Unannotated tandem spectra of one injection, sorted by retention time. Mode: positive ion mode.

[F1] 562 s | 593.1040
```
[81.0328 12]
[89.0574 24]
[117.0909 100]
[175.1302 27]
[177.1104 18]
[184.1149 16]
[186.1245 23]
[215.1407 14]
[228.1803 13]
[233.1751 39]
[264.2691 37]
[292.2953 27]
[310.3148 21]
[366.2647 12]
[487.3186 18]
[576.5714 31]
[577.5748 23]
[590.4952 13]
```

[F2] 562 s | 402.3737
```
[81.0671 5]
[135.1227 12]
[147.1172 14]
[161.1299 9]
[191.1178 8]
[221.2199 7]
[228.2078 8]
[291.2596 7]
[325.1952 7]
[369.3505 8]
[399.2383 5]
[400.0826 7]
[400.2542 7]
[400.3276 12]
[402.3688 100]
```

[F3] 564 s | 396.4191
```
[83.0854 7]
[125.1339 26]
[133.0832 4]
[151.1108 5]
[159.8741 5]
[191.1792 4]
[195.0968 4]
[211.1461 4]
[223.1408 4]
[224.1532 4]
[251.1845 6]
[271.1487 4]
[283.2457 5]
[284.2950 6]
[377.3227 6]
[378.3245 6]
[394.2217 5]
[396.4222 100]
```

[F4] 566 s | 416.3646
```
[123.0823 4]
[150.0672 17]
[151.0747 97]
[152.0783 11]
[164.0719 3]
[165.0910 6]
[173.0904 3]
[176.0754 3]
[177.0952 10]
[191.1039 21]
[191.8961 3]
[192.1035 5]
[205.1209 3]
[206.1242 4]
[207.1277 3]
[220.1458 3]
[373.3079 3]
[416.3661 100]
```

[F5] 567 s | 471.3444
```
[85.0256 37]
[104.9922 100]
[113.1342 39]
[152.1415 31]
[177.1062 34]
[190.0833 53]
[230.2413 35]
[231.1166 47]
[254.8924 61]
[267.1523 42]
[277.3177 61]
[411.3259 66]
[468.2622 37]
[468.3268 37]
[468.3524 89]
[469.4507 35]
[469.4778 37]
[469.8013 40]
```

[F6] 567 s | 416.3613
```
[117.0924 6]
[118.9710 6]
[149.0987 6]
[150.0644 23]
[151.0739 100]
[152.0773 9]
[164.0813 8]
[177.0926 17]
[178.0991 6]
[185.1025 8]
[187.1079 6]
[190.8986 7]
[191.1056 28]
[192.1064 10]
[203.1867 8]
[376.7186 10]
[414.2006 6]
[416.3640 83]
```

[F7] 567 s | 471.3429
```
[104.9899 100]
[135.0787 65]
[163.1481 77]
[171.0112 50]
[175.0540 57]
[239.1504 60]
[251.0481 57]
[305.3228 67]
[357.1257 57]
[360.0753 50]
[408.2446 57]
[425.3089 63]
[430.3240 77]
[444.2015 57]
[449.1968 47]
[468.2790 67]
[469.2968 55]
[469.3549 50]
```

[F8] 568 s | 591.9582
```
[81.0290 54]
[87.0438 33]
[89.0573 58]
[108.0770 36]
[117.0909 100]
[127.1466 49]
[155.1007 53]
[175.1342 95]
[215.1449 42]
[233.1826 91]
[255.2685 41]
[264.1990 41]
[349.2664 62]
[448.2948 40]
[500.3928 33]
[588.5536 56]
[589.3442 38]
[591.9562 56]
```

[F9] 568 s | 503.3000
```
[133.0605 19]
[141.0238 20]
[151.1469 14]
[161.0609 14]
[161.0813 26]
[212.1379 20]
[215.0454 17]
[275.0378 16]
[280.1340 18]
[284.2897 23]
[336.2996 14]
[353.2298 16]
[357.2190 18]
[366.3522 14]
[403.8219 17]
[457.2800 100]
[501.3304 33]
[501.3751 29]
```

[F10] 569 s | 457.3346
```
[98.9790 6]
[188.0828 5]
[205.1266 8]
[229.0452 5]
[239.0618 4]
[257.2211 8]
[289.1474 14]
[341.1265 4]
[410.7393 6]
[442.3367 5]
[455.2680 5]
[457.3405 100]
```

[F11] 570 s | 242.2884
```
[85.1021 100]
[162.0628 26]
[230.9971 30]
```

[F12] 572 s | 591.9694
```
[85.1011 51]
[89.0574 94]
[99.1164 75]
[113.1316 76]
[117.0917 97]
[141.1641 38]
[144.1014 41]
[175.1282 49]
[186.1020 39]
[186.1213 81]
[233.1712 100]
[310.3124 89]
[313.2751 39]
[323.2486 40]
[339.2912 52]
[577.5206 50]
[589.3796 86]
[589.4994 39]
```

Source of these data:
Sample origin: Homo sapiens
MS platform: maXis impact HD
Preparation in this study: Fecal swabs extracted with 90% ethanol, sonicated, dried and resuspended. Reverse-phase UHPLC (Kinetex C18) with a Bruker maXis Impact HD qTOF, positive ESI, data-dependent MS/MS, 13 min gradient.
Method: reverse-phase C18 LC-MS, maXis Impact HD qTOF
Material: stool (fecal swab)
Extract: 90% ethanol-water
Study: American Gut Phase 1 - Metabolomics
